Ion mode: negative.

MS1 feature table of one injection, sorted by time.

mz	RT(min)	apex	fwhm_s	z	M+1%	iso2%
777.266	4.52	1.6e1	4	-	-	-
522.036	4.52	1.3e1	3	-	-	-
778.243	4.52	5.6e0	3	-	-	-
115.920	4.53	1.1e1	6	-	-	-
289.083	4.54	2.1e1	4	-	-	-
102.946	4.54	1.8e1	3	-	-	-
112.985	4.55	5.1e0	5	-	-	-
103.921	4.56	9.1e0	5	-	-	-
526.114	4.57	3.0e1	2	-	-	-
487.113	4.58	3.1e1	3	-	-	-
183.016	4.58	1.6e1	3	-	-	-
115.922	4.59	1.4e1	5	-	-	-
173.873	4.59	7.1e0	5	-	-	-
672.094	4.60	1.5e1	6	-	-	-
668.053	4.61	1.8e1	5	-	-	-
707.111	4.61	1.2e1	5	-	-	-
665.121	4.62	3.4e1	3	-	-	-
1209.241	4.62	2.2e1	3	-	-	-
822.011	4.62	2.0e1	4	-	-	-
748.012	4.62	1.4e1	5	-	-	-
103.924	4.62	1.0e1	4	-	-	-
578.939	4.62	9.3e0	5	-	-	-
604.610	4.62	6.1e0	3	-	-	-
674.081	4.63	2.4e1	3	-	-	-
102.949	4.63	2.0e1	5	-	-	-
793.001	4.63	1.9e1	3	-	-	-
633.274	4.63	1.6e1	3	-	-	-
991.351	4.63	1.6e1	5	-	-	-
162.981	4.63	1.2e1	6	-	-	-
306.081	4.64	5.3e0	4	-	-	-
959.365	4.65	3.2e1	3	-	-	-
357.134	4.66	5.1e0	3	-	-	-
855.305	4.67	5.1e0	4	-	-	-
117.939	4.68	8.5e0	7	-	-	-
446.108	4.68	5.1e0	3	-	-	-
673.139	4.68	3.0e0	5	-	-	-
718.276	4.70	3.1e1	5	-	-	-
616.132	4.70	9.1e0	7	-	-	-
145.933	4.70	8.1e0	9	-	-	-
112.985	4.70	7.1e0	7	-	-	-
